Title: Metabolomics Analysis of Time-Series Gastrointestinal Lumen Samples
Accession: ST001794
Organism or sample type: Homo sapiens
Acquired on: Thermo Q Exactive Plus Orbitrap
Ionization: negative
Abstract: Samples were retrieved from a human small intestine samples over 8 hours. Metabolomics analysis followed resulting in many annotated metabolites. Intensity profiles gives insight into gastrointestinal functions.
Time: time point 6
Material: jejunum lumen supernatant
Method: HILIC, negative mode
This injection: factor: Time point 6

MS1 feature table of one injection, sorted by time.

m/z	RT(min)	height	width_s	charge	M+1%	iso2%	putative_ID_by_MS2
133.013	9.57	2.8e6	6	1	5	-	C4H5O5-
135.028	9.58	4.0e6	8	-	-	-	Threonic acid, C4H8O5 [M-H]-
173.103	9.60	5.9e6	3	1	6	16	C6H14N4O2 [M-H]-
135.028	9.60	4.7e6	4	-	-	-	Threonic acid, C4H8O5 [M-H]-
180.147	9.60	2.0e6	3	1	6	-
159.092	9.60	1.8e6	7	1	7	-
131.081	9.60	6.5e5	3	1	5	-
218.077	9.62	6.4e5	2	1	7	-	C7H12N3O5-
133.013	9.64	2.7e6	3	-	-	-	C4H5O5-
165.039	9.67	9.3e6	14	1	6	1	C5H9O6-
135.028	9.67	5.9e6	6	1	5	1	Threonic acid, C4H8O5 [M-H]-
135.047	9.67	2.7e6	4	-	-	-
145.097	9.67	1.0e6	3	1	6	-
549.166	9.71	1.4e6	3	1	22	6
133.013	9.75	4.3e6	7	-	-	-	C4H5O5-
135.047	9.76	1.2e6	2	-	-	-
135.028	9.76	3.2e6	5	-	-	-	Threonic acid, C4H8O5 [M-H]-
133.013	9.77	4.8e6	2	1	4	-	C4H5O5-
387.113	9.82	1.3e6	2	1	16	3
533.171	9.82	6.5e5	2	1	19	6
135.047	9.85	6.5e5	1	-	-	-
135.028	9.87	2.2e6	10	-	-	-
333.058	9.91	8.9e6	2	1	10	3	C9H18O11P-
133.013	9.93	8.2e6	5	1	0	-	C4H5O5-
383.118	9.96	1.1e6	11	1	16	-	C14H23O12-
91.002	9.96	9.9e5	346	1	3	-
191.055	9.96	9.8e6	23	1	8	1	Quinic acid, C7H12O6 [M-H]-
133.013	10.00	8.7e6	3	-	-	-	C4H5O5-
96.958	10.04	1.4e6	1	-	-	-
367.050	10.04	2.7e6	6	1	14	3	C12H15O13-
115.002	10.04	7.5e5	3	1	5	-
191.018	10.05	2.8e6	4	-	-	-
133.013	10.06	1.1e7	4	-	-	-	C4H5O5-
96.958	10.06	1.0e7	2	-	-	-
194.926	10.06	2.8e6	2	-	-	-
465.018	10.06	7.0e5	2	1	13	3
216.908	10.06	6.6e5	2	-	-	-
115.002	10.07	7.2e5	2	-	-	-
158.977	10.11	7.1e6	4	1	12	15
272.958	10.12	1.2e6	3	1	27	27
130.982	10.12	6.9e5	4	1	14	14
133.013	10.17	1.7e6	3	-	-	-	C4H5O5-
133.013	10.21	2.2e6	2	-	-	-	C4H5O5-
135.028	10.25	6.7e5	3	-	-	-	Threonic acid, C4H8O5 [M-H]-
133.013	10.26	3.0e6	3	1	5	-	C4H5O5-
133.013	10.30	3.9e6	5	1	0	-	C4H5O5-
135.028	10.33	6.5e5	7	-	-	-	C4H7O5-
133.013	10.35	3.7e6	2	-	-	-	C4H5O5-
165.039	10.37	2.3e6	17	1	6	-
133.013	10.44	7.9e5	1	-	-	-	C4H5O5-
174.955	10.46	5.4e6	27	1	4	1
133.013	10.46	7.5e5	1	-	-	-
133.013	10.48	7.3e5	1	-	-	-
133.013	10.51	7.3e5	2	1	5	-	C4H5O5-
133.013	10.55	7.4e5	3	1	4	-	C4H5O5-
133.013	10.58	7.2e5	6	1	4	-	C4H5O5-
133.013	10.69	7.1e5	2	-	-	-	C4H5O5-
133.013	10.83	6.6e5	2	1	5	-	C4H5O5-
133.013	10.85	6.4e5	2	1	4	-	C4H5O5-
133.013	10.99	6.5e5	5	-	-	-	C4H5O5-
160.841	11.20	6.6e5	5	-	-	-
160.841	11.26	6.7e5	4	-	-	-
160.841	11.36	7.8e5	4	-	-	-
160.841	11.47	6.8e5	5	-	-	-
160.841	11.57	6.8e5	6	-	-	-
190.927	11.61	8.7e5	136	-	-	-
146.937	11.63	7.7e5	81	-	-	-
160.841	11.67	6.9e5	7	-	-	-
178.976	11.70	9.1e5	33	-	-	-
180.972	11.74	1.2e6	33	-	-	-
191.018	11.89	1.3e6	120	-	-	-
160.841	11.94	8.9e5	15	-	-	-
160.841	12.12	1.3e6	11	-	-	-
160.841	12.21	1.4e6	6	-	-	-
160.841	12.31	1.5e6	3	-	-	-
112.984	12.31	6.4e5	2	-	-	-
112.984	12.37	6.6e5	2	-	-	-
160.841	12.39	1.7e6	5	-	-	-
160.841	12.43	1.5e6	2	-	-	-
112.984	12.45	6.9e5	2	-	-	-
160.841	12.45	1.7e6	2	-	-	-
112.984	12.46	6.9e5	2	-	-	-
160.841	12.48	1.9e6	3	-	-	-
162.838	12.48	1.7e6	89	1	3	32
112.984	12.50	6.9e5	1	-	-	-
112.984	12.53	7.2e5	1	-	-	-
160.841	12.53	1.6e6	1	-	-	-
112.984	12.55	7.0e5	1	-	-	-
160.841	12.56	1.6e6	2	-	-	-
112.984	12.57	7.2e5	2	-	-	-
112.984	12.61	7.5e5	2	-	-	-
160.841	12.62	1.7e6	3	-	-	-
112.984	12.62	7.6e5	1	-	-	-
112.984	12.64	7.8e5	2	-	-	-
160.841	12.65	1.5e6	2	-	-	-
112.984	12.68	7.7e5	2	-	-	-
160.841	12.71	1.6e6	2	-	-	-
112.984	12.72	7.9e5	2	-	-	-
112.984	12.74	7.9e5	2	-	-	-
160.841	12.77	1.8e6	2	-	-	-
